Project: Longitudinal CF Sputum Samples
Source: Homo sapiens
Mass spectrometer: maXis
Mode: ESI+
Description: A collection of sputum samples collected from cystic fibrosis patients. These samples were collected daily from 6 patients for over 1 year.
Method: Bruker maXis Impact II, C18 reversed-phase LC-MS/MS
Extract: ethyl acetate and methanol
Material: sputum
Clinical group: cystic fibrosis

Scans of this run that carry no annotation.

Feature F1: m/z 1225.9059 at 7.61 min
762.5929 14
761.5853 47
760.5839 100
759.5649 4
758.5675 7
466.3298 5
366.1388 23
184.0730 16

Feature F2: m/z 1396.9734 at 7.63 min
932.6538 11
931.6486 26
468.3387 4
467.3313 30
466.3275 100

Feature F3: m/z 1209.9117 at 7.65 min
784.5696 5
782.5590 6
756.5391 4
746.5974 16
745.5905 29
744.5873 100
743.5747 6
742.5728 13
741.5540 6
511.3922 16
510.3886 59
509.3762 14
508.3744 54
466.3230 7
426.3584 10
184.0724 20

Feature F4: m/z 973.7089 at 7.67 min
956.7228 5
955.7377 8
954.7168 22
650.6556 5
649.6404 4
632.6127 6
631.6236 33
630.6182 87
615.6194 5
614.6141 8
613.6038 10
612.6058 15
600.6221 10
511.3873 25
510.3902 99
510.2906 6
509.3746 18
508.3746 100
466.3229 6
283.2850 5
282.2768 7
265.2708 8
264.2664 41
184.0746 4

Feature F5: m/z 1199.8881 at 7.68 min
920.5436 5
810.6046 6
783.5580 7
782.5613 8
767.5719 9
766.5711 9
761.5819 8
760.5908 5
758.5544 6
757.5698 9
756.5549 5
737.5715 6
736.5710 11
735.5710 57
734.5684 100
733.5628 12
732.6106 9
732.5454 6
731.6015 13
700.5324 6
585.5152 6
579.5273 5
494.3486 6
466.3337 5
383.7297 6
366.1381 11
185.0806 6
184.0734 39

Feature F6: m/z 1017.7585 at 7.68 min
1017.7634 32
1015.7814 9
982.0443 10
782.5771 15
766.8920 9
766.5566 10
756.5411 22
742.5668 9
714.5364 11
686.3312 8
639.9346 10
604.4419 8
550.3854 18
533.3799 10
532.3727 22
524.3680 21
524.3062 9
522.3594 9
512.3997 12
511.3915 33
510.3866 100
509.3800 35
508.3723 69
494.3599 14
466.3301 9
337.2589 10
204.0845 15
184.0733 12

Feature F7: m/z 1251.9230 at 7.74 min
1249.7391 6
786.6041 5
783.5626 5
782.5576 6
767.5739 4
762.5877 14
761.5826 43
760.5817 100
758.5677 9
756.5519 7
753.5862 4
744.5739 7
735.5817 4
536.4326 4
184.0731 23

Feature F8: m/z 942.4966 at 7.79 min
940.0176 7
939.5239 8
938.7946 6
845.6317 6
844.6266 11
842.3904 7
789.5602 6
756.5436 14
731.2679 11
723.4907 7
658.2317 13
657.3035 7
657.2278 66
620.4086 8
600.5784 10
569.2139 7
521.5240 13
520.5099 32
482.3615 6
454.1631 8
367.1424 16
366.1368 100
292.1057 15
279.1565 7
275.0832 9
274.0940 29
204.0874 7
165.1811 6

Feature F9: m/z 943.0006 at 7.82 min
939.4826 7
862.6239 7
844.6096 9
731.2943 8
700.5715 7
683.5576 8
682.6107 8
659.2204 14
658.2374 17
657.2366 41
569.2261 17
558.4186 10
539.5208 8
528.1915 17
521.5017 12
520.5151 31
502.4915 11
497.2480 8
367.1496 8
366.1379 100
292.1111 18
274.0920 14
229.1555 8
215.1760 7
204.0850 34
168.0662 12
97.0657 7
86.0990 7

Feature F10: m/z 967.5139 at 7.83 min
967.5168 44
963.2616 13
960.5257 11
960.1735 11
959.8444 12
956.5330 12
956.0285 12
930.5155 10
903.4091 11
890.9996 21
890.4891 13
889.9826 22
889.8251 12
889.1426 12
888.8235 10
842.9734 10
804.3538 9
792.4384 14
782.3782 14
756.5550 17
705.2913 23
704.2928 15
650.8400 10
630.6174 23
577.2219 11
492.3404 11
399.2044 10
237.1209 100

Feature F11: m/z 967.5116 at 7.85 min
967.5114 24
961.5037 12
960.2125 11
955.5244 17
954.7099 18
930.7435 12
890.4958 15
889.9811 12
888.4746 16
838.5161 10
805.3550 12
804.3791 10
782.5587 12
782.3694 17
766.5726 20
705.3022 11
704.3074 15
650.3332 12
630.6215 17
628.5878 12
605.2231 11
475.2074 12
384.1939 17
375.1300 10
238.1256 12
237.1243 100
236.1083 10
120.0825 25

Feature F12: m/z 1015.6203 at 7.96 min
1015.6075 7
900.0570 14
824.8956 7
790.5647 7
783.5677 9
782.6216 7
782.5609 14
767.5774 7
760.5742 10
756.5462 34
748.4226 7
742.5837 12
735.5700 15
733.3500 7
728.5363 8
710.5230 7
701.5164 11
699.2764 7
663.4459 12
454.1736 8
368.1489 10
366.1453 15
352.2055 7
349.1914 7
287.2430 9
216.1423 12
215.1374 100
155.0693 8

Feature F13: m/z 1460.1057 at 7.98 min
762.5963 9
761.5853 39
760.5844 100
758.5715 11
756.5460 7
736.5756 7
735.5692 32
734.5673 66
184.0735 19

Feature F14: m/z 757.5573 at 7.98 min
184.0728 100

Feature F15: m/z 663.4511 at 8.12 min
663.4552 18
608.3876 9
607.3868 34
561.3577 9
552.3306 33
551.3275 74
551.1849 7
550.2646 8
496.2662 28
495.2668 100
491.3049 8
469.8040 11
441.1979 8
440.1998 7
439.2058 24
385.1188 8
349.2402 8
337.2687 6
315.1921 8
310.1850 12
293.1987 7
285.2820 6
269.0627 7
255.1192 8
205.1444 6
191.0322 6
184.0708 43
177.0299 8

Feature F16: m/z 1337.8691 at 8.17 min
808.5773 5
786.5895 6
783.5419 4
760.5802 11
756.5617 5
734.5816 6
690.2432 7
630.6182 11
588.4341 8
528.2012 6
368.1417 5
367.1408 23
366.1387 100
364.2581 4

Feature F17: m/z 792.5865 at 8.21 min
792.5872 21
735.5265 6
734.5167 10
733.5145 19
605.5489 5
185.0769 6
184.0729 100
146.9812 6

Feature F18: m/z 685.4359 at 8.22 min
685.4350 100
666.4453 2
664.4813 2
626.3819 3
610.4116 2
609.6066 2
609.4118 2
608.3940 4
552.3260 5
517.2556 3
497.2698 3
496.2796 5
495.2617 2
383.1373 2
366.2290 2
327.0418 2
325.1584 2
295.1513 2
251.1315 2
207.1285 2
201.1651 2
184.0717 17
172.1211 2
136.0736 2
123.0431 2
122.0635 2
85.0628 2
81.0685 2

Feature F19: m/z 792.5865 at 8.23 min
792.5859 12
735.5264 4
734.5138 7
733.5145 12
605.5490 4
587.5366 5
185.0757 5
184.0730 100
146.9808 5

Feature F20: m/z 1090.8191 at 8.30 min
853.6799 8
833.5702 8
818.5803 6
794.5725 7
792.5864 5
788.5632 11
783.5706 8
782.5586 13
761.5790 9
760.5837 16
758.5620 9
756.5612 20
735.5729 15
734.5704 13
717.7441 6
712.5303 5
711.5371 9
667.3159 6
546.1918 6
429.3738 37
428.3700 100
426.2095 8
410.1754 6
392.3250 6
336.1275 6
284.1376 5
229.1563 6
184.0706 10

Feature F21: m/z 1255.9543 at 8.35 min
782.5685 5
762.5873 13
761.5834 49
760.5807 100
759.5740 6
758.5682 11
184.0721 8

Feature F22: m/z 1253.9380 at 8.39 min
782.5517 5
770.6145 6
762.5931 9
761.5869 48
760.5833 100
759.5667 14
758.5680 22
184.0731 22

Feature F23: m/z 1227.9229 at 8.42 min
844.6304 4
820.6265 5
794.6042 8
792.7239 4
786.6014 5
783.5705 7
782.5687 12
781.5475 5
770.5984 5
761.5902 6
760.5872 6
756.5499 14
746.5923 7
744.5844 12
740.5634 7
738.5468 5
736.5690 18
735.6548 6
735.5700 56
734.5695 100
733.5694 5
732.5493 5
540.5364 5
367.1423 7
366.1367 74
337.2655 4
184.0736 24
168.0658 7

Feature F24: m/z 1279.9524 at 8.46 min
792.5942 5
787.6057 4
786.5989 7
762.5889 8
761.5882 49
760.5828 100
759.5738 12
758.5680 25
756.5544 6
184.0737 14

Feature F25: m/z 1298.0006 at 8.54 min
1298.0117 100
1296.0031 17
871.6248 8
836.6129 8
822.6480 9
808.5729 27
806.5643 9
792.6134 9
784.5735 14
783.5798 19
782.5591 28
780.5555 12
761.6196 9
761.5814 13
760.5923 13
759.5837 8
758.5735 15
757.5663 9
756.5525 26
744.5797 11
735.5680 17
734.5702 31
566.4315 11
565.4462 16
564.4391 54
539.4337 9
366.3146 9
184.0702 41

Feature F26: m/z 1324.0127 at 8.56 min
1324.0205 100
1322.0472 18
1321.9950 19
1162.6615 9
833.5550 9
816.6112 9
808.6001 24
808.5560 9
806.5526 26
794.6072 18
792.5888 24
786.5922 11
784.5754 9
783.5506 9
782.5595 29
769.5844 9
761.5961 27
760.5808 34
758.5889 10
757.5295 10
756.5452 10
587.4258 8
564.4330 52
564.3735 8
562.4158 10
396.2543 10
295.1382 10
184.0711 22

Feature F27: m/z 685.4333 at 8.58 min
685.4343 100
665.4615 4
610.4040 2
609.3950 3
608.3826 2
565.4391 1
553.3333 3
552.3282 3
530.4743 1
497.2675 3
496.2676 3
464.3461 1
440.1968 1
338.2127 2
327.1475 1
324.1499 2
257.0522 1
184.0736 31
171.0764 1
153.0979 1
125.0006 2

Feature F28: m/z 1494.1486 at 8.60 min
1494.1494 100
1492.1354 28
1491.1636 6
782.5695 5
772.6245 7
771.6106 10
770.6021 22
768.5720 9
766.5859 7
762.5894 13
761.5809 21
760.6364 11
760.5806 34
760.5255 6
759.5625 8
758.5642 14
757.5579 8
752.5467 5
746.6096 14
746.5513 5
745.5849 12
744.5915 16
735.5745 14
734.5595 27
729.6357 6
720.5948 11
184.0746 28
86.0968 6

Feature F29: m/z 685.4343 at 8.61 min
685.4330 100
615.3331 4
609.3943 5
608.3919 6
552.3335 5
539.1926 5
496.2748 5
481.3994 4
411.2185 4
281.0133 5
265.1394 4
250.2536 5
239.0894 4
207.0925 4
205.1985 4
197.0778 5
184.0725 87
181.0828 4
152.0869 4
138.0534 6
107.0696 4
86.1003 5
80.0549 6

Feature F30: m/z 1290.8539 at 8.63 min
762.5967 13
761.5872 43
760.5828 100
759.5720 11
758.5687 26
757.5535 8
756.5527 7
184.0717 24
